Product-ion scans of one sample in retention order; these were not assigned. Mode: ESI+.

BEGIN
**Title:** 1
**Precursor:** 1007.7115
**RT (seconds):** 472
|ProductMz|Rel. Int.|
|-----|-----|
|184.0731|13|
|813.6792|100|
|1007.7045|22|
END

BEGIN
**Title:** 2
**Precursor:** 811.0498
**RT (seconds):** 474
|ProductMz|Rel. Int.|
|-----|-----|
|184.0735|25|
|264.2690|28|
|612.6064|14|
|626.5845|7|
|627.5858|39|
|630.6144|44|
|648.6227|5|
|750.5726|6|
|751.5739|74|
|752.5784|5|
|792.6688|100|
|793.6668|4|
END

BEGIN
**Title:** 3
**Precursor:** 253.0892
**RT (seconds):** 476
|ProductMz|Rel. Int.|
|-----|-----|
|59.0631|39|
|116.9688|60|
|134.9779|5|
|195.0366|100|
|253.0905|12|
END

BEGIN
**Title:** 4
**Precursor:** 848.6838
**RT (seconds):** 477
|ProductMz|Rel. Int.|
|-----|-----|
|184.0737|25|
|790.6290|100|
END

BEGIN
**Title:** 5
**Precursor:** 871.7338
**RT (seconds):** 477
|ProductMz|Rel. Int.|
|-----|-----|
|184.0739|18|
|813.6793|100|
|871.7342|14|
END

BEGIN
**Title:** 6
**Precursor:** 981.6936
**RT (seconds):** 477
|ProductMz|Rel. Int.|
|-----|-----|
|184.0738|14|
|787.6646|100|
|981.6879|17|
END

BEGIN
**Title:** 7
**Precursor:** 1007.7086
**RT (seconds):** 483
|ProductMz|Rel. Int.|
|-----|-----|
|184.0735|12|
|813.6793|100|
|1007.7069|19|
END

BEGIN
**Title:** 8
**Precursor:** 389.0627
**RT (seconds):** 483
|ProductMz|Rel. Int.|
|-----|-----|
|116.9688|26|
|134.9782|4|
|195.0365|100|
|371.0555|20|
|389.0619|9|
END

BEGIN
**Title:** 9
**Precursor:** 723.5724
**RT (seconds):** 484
|ProductMz|Rel. Int.|
|-----|-----|
|59.0651|1|
|129.1038|1|
|162.9450|2|
|313.2814|2|
|339.2969|4|
|417.3156|4|
|426.3195|20|
|426.8149|2|
|506.3688|1|
|582.5360|1|
|582.5580|1|
|608.5547|2|
|608.5797|2|
|617.4866|2|
|650.5463|1|
|705.6013|1|
|706.4882|1|
|723.5779|100|
END

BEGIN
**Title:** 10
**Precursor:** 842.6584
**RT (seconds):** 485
|ProductMz|Rel. Int.|
|-----|-----|
|184.0740|15|
|783.5809|1|
|784.5798|22|
|842.6590|100|
END

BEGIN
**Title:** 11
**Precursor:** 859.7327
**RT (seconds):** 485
|ProductMz|Rel. Int.|
|-----|-----|
|184.0742|19|
|801.6805|100|
|859.7323|14|
END

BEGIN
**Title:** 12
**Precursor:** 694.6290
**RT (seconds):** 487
|ProductMz|Rel. Int.|
|-----|-----|
|579.5314|100|
|694.6275|13|
END

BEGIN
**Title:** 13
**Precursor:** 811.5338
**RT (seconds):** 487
|ProductMz|Rel. Int.|
|-----|-----|
|184.0731|100|
|185.0758|7|
|217.0190|21|
|262.2519|14|
|263.2563|7|
|613.6058|11|
|615.6174|5|
|617.5056|48|
|628.5854|8|
|630.6158|7|
|631.6187|37|
|649.6356|5|
|752.5823|19|
|793.6686|90|
END

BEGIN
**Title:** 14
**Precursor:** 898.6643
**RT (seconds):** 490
|ProductMz|Rel. Int.|
|-----|-----|
|184.0733|1|
|195.0363|3|
|253.0891|12|
|640.5947|2|
|693.6074|1|
|704.6628|3|
|715.5941|4|
|764.5853|1|
|781.6613|1|
|823.6621|1|
|839.5875|15|
|840.6547|7|
|898.6580|100|
END

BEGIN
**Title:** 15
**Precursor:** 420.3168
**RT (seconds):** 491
|ProductMz|Rel. Int.|
|-----|-----|
|104.1091|2|
|118.9235|3|
|162.9474|12|
|171.1462|2|
|180.9617|2|
|222.0204|3|
|240.0300|2|
|250.2501|2|
|264.2693|6|
|288.2084|2|
|297.0144|5|
|313.0047|6|
|325.0406|5|
|385.3460|4|
|392.3285|2|
|411.3114|17|
|411.8200|6|
|420.3217|100|
END

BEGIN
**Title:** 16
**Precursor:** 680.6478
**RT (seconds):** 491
|ProductMz|Rel. Int.|
|-----|-----|
|59.0634|90|
|60.0662|6|
|427.0160|6|
|439.1996|5|
|495.2677|21|
|551.3257|26|
|604.5897|5|
|607.3875|34|
|621.0337|8|
|663.4507|100|
END

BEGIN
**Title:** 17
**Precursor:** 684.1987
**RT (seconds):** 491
|ProductMz|Rel. Int.|
|-----|-----|
|147.0666|1|
|207.0348|2|
|221.0843|4|
|266.9979|2|
|281.0523|3|
|295.1031|1|
|341.0199|18|
|355.0705|10|
|359.0280|2|
|400.9829|2|
|429.0877|26|
|475.0051|1|
|489.0628|1|
|684.1987|100|
END

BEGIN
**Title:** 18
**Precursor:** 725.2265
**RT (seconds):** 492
|ProductMz|Rel. Int.|
|-----|-----|
|59.0641|11|
|195.0398|6|
|362.2814|4|
|425.3347|4|
|427.0129|21|
|445.0183|3|
|448.9883|2|
|603.0222|14|
|603.0517|4|
|621.0368|28|
|637.0728|3|
|643.4849|2|
|643.5082|4|
|643.5301|8|
|648.6219|2|
|665.0087|8|
|666.4835|5|
|725.2257|100|
END

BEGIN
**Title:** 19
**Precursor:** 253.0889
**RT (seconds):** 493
|ProductMz|Rel. Int.|
|-----|-----|
|59.0635|46|
|116.9683|70|
|134.9786|6|
|195.0370|100|
|253.0908|9|
END

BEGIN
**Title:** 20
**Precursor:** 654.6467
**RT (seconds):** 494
|ProductMz|Rel. Int.|
|-----|-----|
|59.0629|26|
|60.0637|2|
|596.5883|3|
|637.3137|7|
|652.5864|3|
|654.6508|100|
END

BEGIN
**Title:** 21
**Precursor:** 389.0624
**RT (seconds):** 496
|ProductMz|Rel. Int.|
|-----|-----|
|116.9688|29|
|134.9790|4|
|195.0365|100|
|371.0553|19|
|389.0674|6|
END

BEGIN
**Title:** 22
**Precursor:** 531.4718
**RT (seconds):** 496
|ProductMz|Rel. Int.|
|-----|-----|
|107.0521|37|
|116.9700|6|
|149.0632|60|
|163.1089|22|
|167.0671|18|
|167.0797|15|
|195.0342|42|
|195.0486|6|
|237.0853|33|
|295.1424|15|
|337.2692|5|
|419.3546|78|
|419.3802|29|
|475.4115|100|
|531.4768|26|
END

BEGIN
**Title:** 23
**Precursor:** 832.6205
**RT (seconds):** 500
|ProductMz|Rel. Int.|
|-----|-----|
|184.0740|8|
|385.2730|12|
|448.3538|8|
|508.2698|1|
|649.5214|2|
|691.6013|4|
|773.5041|3|
|774.6296|18|
|778.6025|1|
|790.6063|1|
|814.6091|1|
|815.6865|2|
|815.7123|1|
|823.6716|1|
|825.6689|1|
|826.6886|1|
|827.6946|4|
|832.6146|100|
END

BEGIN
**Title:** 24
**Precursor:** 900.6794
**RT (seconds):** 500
|ProductMz|Rel. Int.|
|-----|-----|
|184.0738|11|
|840.6988|2|
|841.6055|5|
|842.6863|44|
|900.6779|100|
END

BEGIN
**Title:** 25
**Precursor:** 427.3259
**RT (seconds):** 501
|ProductMz|Rel. Int.|
|-----|-----|
|118.9216|3|
|136.9325|1|
|162.9468|13|
|180.9601|2|
|184.0713|2|
|222.0183|3|
|240.0304|1|
|264.2699|11|
|376.3978|2|
|406.3311|2|
|418.3200|24|
|418.8195|2|
|427.3275|100|
END

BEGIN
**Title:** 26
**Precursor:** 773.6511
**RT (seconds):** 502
|ProductMz|Rel. Int.|
|-----|-----|
|184.0726|14|
|264.2704|5|
|614.6216|21|
|632.6289|66|
|755.6349|10|
|773.6446|100|
END

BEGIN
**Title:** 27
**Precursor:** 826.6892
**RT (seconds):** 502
|ProductMz|Rel. Int.|
|-----|-----|
|184.0737|34|
|654.6112|14|
|778.6017|34|
|815.6943|100|
|816.6949|6|
END

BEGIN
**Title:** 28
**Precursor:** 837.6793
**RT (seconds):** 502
|ProductMz|Rel. Int.|
|-----|-----|
|654.6127|12|
|778.6044|25|
|837.6768|100|
END

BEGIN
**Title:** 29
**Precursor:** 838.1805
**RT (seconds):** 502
|ProductMz|Rel. Int.|
|-----|-----|
|654.6115|76|
|655.6147|35|
|778.6057|100|
|779.6044|76|
|838.1786|15|
END

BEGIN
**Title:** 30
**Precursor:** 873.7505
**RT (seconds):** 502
|ProductMz|Rel. Int.|
|-----|-----|
|184.0745|17|
|815.6948|100|
|873.7481|14|
END

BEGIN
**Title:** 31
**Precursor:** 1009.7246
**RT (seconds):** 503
|ProductMz|Rel. Int.|
|-----|-----|
|184.0737|13|
|815.6960|100|
|1009.7233|20|
END

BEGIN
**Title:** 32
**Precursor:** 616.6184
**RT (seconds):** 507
|ProductMz|Rel. Int.|
|-----|-----|
|250.2530|13|
|262.2533|99|
|280.2635|16|
|313.2747|7|
|314.2768|17|
|315.2806|10|
|328.2938|7|
|329.2953|6|
|341.3046|7|
|342.3085|15|
|343.3107|14|
|581.5393|100|
|586.5836|4|
|598.5861|25|
|599.5518|8|
END

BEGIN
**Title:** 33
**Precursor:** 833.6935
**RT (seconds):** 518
|ProductMz|Rel. Int.|
|-----|-----|
|59.0629|4|
|184.0726|9|
|185.0762|1|
|186.0746|1|
|650.5133|2|
|650.5966|1|
|654.6161|1|
|668.6263|1|
|671.6081|2|
|774.5089|3|
|774.5776|3|
|775.6487|1|
|778.6232|1|
|792.6052|1|
|792.6284|2|
|815.6945|8|
|829.7115|10|
|833.6920|100|
END

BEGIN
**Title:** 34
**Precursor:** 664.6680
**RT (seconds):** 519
|ProductMz|Rel. Int.|
|-----|-----|
|59.0630|13|
|278.2848|8|
|279.2896|10|
|280.2933|5|
|297.2995|3|
|606.6203|3|
|628.6273|7|
|646.6390|63|
|647.5555|3|
|664.6638|100|
END

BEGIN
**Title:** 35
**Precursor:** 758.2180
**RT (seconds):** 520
|ProductMz|Rel. Int.|
|-----|-----|
|147.0656|2|
|184.0726|9|
|207.0353|2|
|221.0840|3|
|225.0439|1|
|267.0003|1|
|281.0509|15|
|295.1010|1|
|299.0614|1|
|326.9641|1|
|341.0164|7|
|355.0683|6|
|359.0288|1|
|400.9799|1|
|415.0363|6|
|429.0869|8|
|503.1044|12|
|758.2177|100|
END

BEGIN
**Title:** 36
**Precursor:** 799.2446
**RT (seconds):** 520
|ProductMz|Rel. Int.|
|-----|-----|
|59.0630|8|
|184.0735|5|
|217.0179|32|
|411.0464|59|
|587.0528|7|
|605.0757|20|
|781.0836|5|
|799.2448|100|
END

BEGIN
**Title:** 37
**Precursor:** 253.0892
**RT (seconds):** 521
|ProductMz|Rel. Int.|
|-----|-----|
|59.0637|41|
|116.9688|70|
|134.9796|6|
|195.0371|100|
|253.0907|10|
END

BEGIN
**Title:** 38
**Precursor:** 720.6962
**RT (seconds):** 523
|ProductMz|Rel. Int.|
|-----|-----|
|59.0620|11|
|184.0760|2|
|278.2887|1|
|369.3545|1|
|579.5346|7|
|605.5398|1|
|626.6313|1|
|644.6013|1|
|644.6335|4|
|720.6941|100|
END

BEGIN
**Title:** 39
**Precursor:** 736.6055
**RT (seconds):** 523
|ProductMz|Rel. Int.|
|-----|-----|
|179.0010|9|
|194.9958|9|
|264.2691|20|
|265.2744|16|
|431.2792|22|
|449.2882|9|
|618.6092|33|
|619.6246|100|
|631.6103|19|
|636.5965|4|
|637.6334|36|
|637.6650|7|
|701.5706|22|
|701.5947|5|
|719.5884|19|
|719.6572|6|
|736.6011|70|
END

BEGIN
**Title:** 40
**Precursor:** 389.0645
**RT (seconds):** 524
|ProductMz|Rel. Int.|
|-----|-----|
|116.9683|29|
|134.9790|4|
|195.0361|100|
|371.0531|20|
|389.0656|7|
END

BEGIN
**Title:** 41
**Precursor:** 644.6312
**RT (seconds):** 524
|ProductMz|Rel. Int.|
|-----|-----|
|177.1096|1|
|252.2762|3|
|253.0844|1|
|264.2683|14|
|266.2861|2|
|278.2800|13|
|282.2852|2|
|296.2968|2|
|369.3501|1|
|459.2674|1|
|524.9693|2|
|614.6172|1|
|626.5800|1|
|626.6087|5|
|626.6292|2|
|626.9902|2|
|644.6292|100|
END

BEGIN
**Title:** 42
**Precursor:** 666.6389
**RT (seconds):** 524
|ProductMz|Rel. Int.|
|-----|-----|
|252.2685|6|
|264.2679|30|
|282.2789|5|
|369.3466|12|
|607.5783|5|
|618.6161|8|
|630.6146|34|
|631.5593|13|
|648.6227|100|
|666.6340|39|
END

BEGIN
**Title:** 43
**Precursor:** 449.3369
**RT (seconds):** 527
|ProductMz|Rel. Int.|
|-----|-----|
|59.0629|96|
|116.9697|6|
|177.0841|6|
|195.0376|17|
|196.0387|11|
|197.0428|11|
|255.0035|6|
|391.0838|7|
|419.3291|4|
|428.8328|4|
|449.3381|100|
END

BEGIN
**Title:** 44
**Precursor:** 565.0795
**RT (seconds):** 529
|ProductMz|Rel. Int.|
|-----|-----|
|195.0378|27|
|310.9981|5|
|329.0075|17|
|371.0533|100|
END

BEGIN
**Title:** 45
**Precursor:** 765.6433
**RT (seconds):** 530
|ProductMz|Rel. Int.|
|-----|-----|
|59.0634|5|
|184.0762|1|
|579.5276|2|
|580.5359|30|
|658.6002|2|
|705.5085|1|
|712.5587|1|
|765.6457|100|
END

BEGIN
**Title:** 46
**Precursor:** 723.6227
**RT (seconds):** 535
|ProductMz|Rel. Int.|
|-----|-----|
|59.0633|19|
|323.2300|6|
|335.2243|5|
|369.3516|7|
|370.3542|8|
|580.3633|6|
|608.5524|4|
|608.5790|6|
|614.6019|3|
|632.6293|5|
|650.6339|4|
|663.5416|5|
|672.6096|14|
|672.6304|13|
|706.5010|51|
|706.5701|5|
|723.6221|100|
END

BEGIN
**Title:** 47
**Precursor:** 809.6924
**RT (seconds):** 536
|ProductMz|Rel. Int.|
|-----|-----|
|184.0742|12|
|432.3534|5|
|433.3502|5|
|626.5179|4|
|626.5835|9|
|672.6323|5|
|748.6085|6|
|749.6139|100|
|750.5789|21|
END

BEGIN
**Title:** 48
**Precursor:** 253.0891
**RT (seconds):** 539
|ProductMz|Rel. Int.|
|-----|-----|
|59.0635|38|
|116.9689|61|
|134.9794|6|
|195.0365|100|
|253.0902|11|
END

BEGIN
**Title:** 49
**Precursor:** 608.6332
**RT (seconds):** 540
|ProductMz|Rel. Int.|
|-----|-----|
|268.2986|24|
|286.3104|4|
|340.3559|8|
|590.4632|1|
|590.6194|28|
|608.6299|100|
END

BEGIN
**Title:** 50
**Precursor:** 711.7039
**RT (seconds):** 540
|ProductMz|Rel. Int.|
|-----|-----|
|59.0637|10|
|60.0670|2|
|264.2657|2|
|342.2129|3|
|632.6073|1|
|632.6385|6|
|633.6285|1|
|634.6414|1|
|635.6438|2|
|650.6087|2|
|653.6552|1|
|711.7017|100|
END

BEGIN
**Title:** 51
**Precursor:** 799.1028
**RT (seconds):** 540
|ProductMz|Rel. Int.|
|-----|-----|
|217.0173|54|
|411.0443|100|
|587.0579|8|
|605.0725|28|
|799.1082|13|
END

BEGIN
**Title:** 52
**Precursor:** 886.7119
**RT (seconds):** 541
|ProductMz|Rel. Int.|
|-----|-----|
|184.0705|5|
|195.0361|25|
|237.0818|100|
|253.0896|29|
|575.5037|8|
|589.4780|27|
|599.5013|13|
|614.4880|4|
|672.6072|14|
|672.6401|6|
|673.6434|5|
|706.7088|16|
|724.7064|34|
|828.6772|14|
|851.6920|25|
|869.7061|11|
END

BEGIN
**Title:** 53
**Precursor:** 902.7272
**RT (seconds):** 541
|ProductMz|Rel. Int.|
|-----|-----|
|59.0640|7|
|195.0363|26|
|253.0890|100|
|708.6936|16|
|843.6267|12|
END

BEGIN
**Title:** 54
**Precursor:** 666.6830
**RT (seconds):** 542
|ProductMz|Rel. Int.|
|-----|-----|
|59.0630|11|
|278.2840|8|
|279.2882|12|
|280.2926|5|
|369.3526|9|
|630.6423|6|
|631.5684|3|
|648.6530|66|
|666.6792|100|
END

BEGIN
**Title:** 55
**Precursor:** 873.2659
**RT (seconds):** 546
|ProductMz|Rel. Int.|
|-----|-----|
|59.0634|6|
|184.0728|4|
|185.0743|1|
|195.0345|1|
|814.6280|1|
|815.6384|1|
|815.6865|2|
|815.7411|1|
|870.4671|1|
|873.2643|100|
END

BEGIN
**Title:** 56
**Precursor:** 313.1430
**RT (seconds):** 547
|ProductMz|Rel. Int.|
|-----|-----|
|59.0636|13|
|91.0550|92|
|149.0240|100|
|205.0834|18|
|205.0996|5|
|239.0704|9|
|269.0446|8|
|295.2174|6|
|296.2046|15|
|296.2185|4|
|313.1405|49|
END

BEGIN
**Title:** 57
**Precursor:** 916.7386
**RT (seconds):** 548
|ProductMz|Rel. Int.|
|-----|-----|
|59.0632|7|
|195.0361|31|
|253.0894|100|
|722.5663|5|
|722.7047|16|
|722.7368|5|
|821.4706|13|
|839.4916|10|
|851.5007|4|
|856.4905|9|
|858.7131|19|
|881.7530|28|
END

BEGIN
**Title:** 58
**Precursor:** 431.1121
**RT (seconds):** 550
|ProductMz|Rel. Int.|
|-----|-----|
|116.9681|18|
|195.0356|71|
|237.0829|100|
|431.1100|8|
END

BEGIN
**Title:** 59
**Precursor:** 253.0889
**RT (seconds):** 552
|ProductMz|Rel. Int.|
|-----|-----|
|59.0633|48|
|116.9685|73|
|134.9790|7|
|195.0364|100|
|253.0893|12|
END

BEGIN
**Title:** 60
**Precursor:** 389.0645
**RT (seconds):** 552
|ProductMz|Rel. Int.|
|-----|-----|
|116.9687|30|
|134.9787|4|
|195.0361|100|
|371.0529|22|
|389.0656|8|
END

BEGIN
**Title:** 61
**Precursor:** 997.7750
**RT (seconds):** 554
|ProductMz|Rel. Int.|
|-----|-----|
|59.0619|2|
|429.3720|44|
|430.3832|11|
|445.3651|23|
|488.4386|3|
|504.4191|3|
|803.6502|3|
|914.4748|3|
|937.5201|3|
|997.7805|100|
END

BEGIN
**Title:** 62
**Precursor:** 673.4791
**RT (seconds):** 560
|ProductMz|Rel. Int.|
|-----|-----|
|358.3367|15|
|369.3512|8|
|638.6138|100|
END

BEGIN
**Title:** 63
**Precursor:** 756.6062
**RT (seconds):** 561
|ProductMz|Rel. Int.|
|-----|-----|
|337.2403|18|
|355.2497|4|
|397.2926|2|
|696.5819|36|
|714.5922|3|
|756.6014|100|
END

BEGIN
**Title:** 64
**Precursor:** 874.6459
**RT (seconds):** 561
|ProductMz|Rel. Int.|
|-----|-----|
|217.0184|44|
|680.6180|100|
|874.6454|96|
END

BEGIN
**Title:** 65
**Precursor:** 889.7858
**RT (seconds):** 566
|ProductMz|Rel. Int.|
|-----|-----|
|570.4625|4|
|575.5021|13|
|576.5049|30|
|577.5143|6|
|578.5222|10|
|589.4799|50|
|590.4818|100|
|591.4951|32|
|592.5029|65|
|601.5180|25|
|602.5207|60|
|603.5314|9|
|604.5412|15|
|615.4951|13|
|616.5005|32|
|618.5132|7|
|804.5438|6|
|872.7361|65|
END

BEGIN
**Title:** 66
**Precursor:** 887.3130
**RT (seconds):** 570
|ProductMz|Rel. Int.|
|-----|-----|
|59.0640|12|
|184.0733|8|
|195.0342|6|
|237.0853|5|
|506.3653|3|
|574.4826|3|
|575.5035|8|
|576.5137|6|
|613.4971|5|
|614.4674|3|
|717.6030|9|
|782.7478|3|
|805.5443|3|
|834.5204|4|
|869.7207|10|
|870.6875|4|
|870.7498|11|
|887.3147|100|
END

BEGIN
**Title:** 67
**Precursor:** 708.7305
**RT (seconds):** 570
|ProductMz|Rel. Int.|
|-----|-----|
|59.0624|37|
|305.2464|10|
|367.3269|13|
|369.3530|100|
|370.3435|9|
|370.3625|7|
|371.3611|16|
|393.3389|15|
|411.3569|12|
|593.5223|20|
|593.5846|9|
|650.6750|18|
|673.5746|28|
|673.6058|13|
|690.6639|6|
|690.7140|8|
|691.5247|6|
|691.6175|13|
END

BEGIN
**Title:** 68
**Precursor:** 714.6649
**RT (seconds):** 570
|ProductMz|Rel. Int.|
|-----|-----|
|109.1063|5|
|183.1723|8|
|369.3591|8|
|412.3364|5|
|439.3760|31|
|440.3833|51|
|441.3819|76|
|467.3973|6|
|468.4056|29|
|469.4088|32|
|495.4425|5|
|496.4409|84|
|497.4484|100|
|524.4701|5|
|525.4756|20|
|551.4910|5|
|553.5116|14|
|599.5309|5|
END

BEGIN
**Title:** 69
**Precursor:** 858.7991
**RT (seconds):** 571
|ProductMz|Rel. Int.|
|-----|-----|
|184.0720|11|
|195.0336|11|
|547.4666|100|
|549.4846|56|
|575.5017|11|
|841.6859|28|
END

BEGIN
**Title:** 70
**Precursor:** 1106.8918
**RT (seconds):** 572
|ProductMz|Rel. Int.|
|-----|-----|
|263.2336|2|
|367.3347|2|
|369.3511|30|
|387.2626|1|
|403.2451|2|
|421.2635|3|
|685.5188|3|
|703.5079|35|
|705.5148|4|
|1048.8104|2|
|1048.8427|1|
|1071.8530|5|
|1089.8610|2|
|1106.8861|100|
END

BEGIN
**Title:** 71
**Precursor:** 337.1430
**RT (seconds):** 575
|ProductMz|Rel. Int.|
|-----|-----|
|59.0626|30|
|195.0349|8|
|201.0504|17|
|277.0313|21|
|279.0914|100|
|319.2063|7|
END

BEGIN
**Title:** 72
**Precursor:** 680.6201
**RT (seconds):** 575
|ProductMz|Rel. Int.|
|-----|-----|
|135.1176|1|
|161.1296|1|
|203.1768|1|
|277.2155|1|
|295.2265|3|
|365.3261|1|
|369.3515|13|
|383.3216|1|
|495.2597|2|
|551.3256|3|
|551.3572|1|
|607.3932|3|
|662.6714|1|
|663.4519|11|
|663.5615|4|
|678.4452|1|
|680.6176|100|
END

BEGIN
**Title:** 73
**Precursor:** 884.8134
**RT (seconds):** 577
|ProductMz|Rel. Int.|
|-----|-----|
|549.4874|8|
|573.4865|77|
|575.5025|100|
|577.5175|4|
|611.4612|5|
|849.6919|6|
|867.7009|34|
END

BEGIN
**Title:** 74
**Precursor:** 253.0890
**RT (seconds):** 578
|ProductMz|Rel. Int.|
|-----|-----|
|59.0634|44|
|116.9686|67|
|134.9791|6|
|195.0365|100|
|253.0890|12|
END

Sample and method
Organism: Homo sapiens
Study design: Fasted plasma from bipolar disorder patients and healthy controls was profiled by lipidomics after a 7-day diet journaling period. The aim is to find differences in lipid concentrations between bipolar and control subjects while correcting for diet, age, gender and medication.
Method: positive mode QTOF
Clinical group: bipolar disorder (type I)
Material: fasted plasma
Project: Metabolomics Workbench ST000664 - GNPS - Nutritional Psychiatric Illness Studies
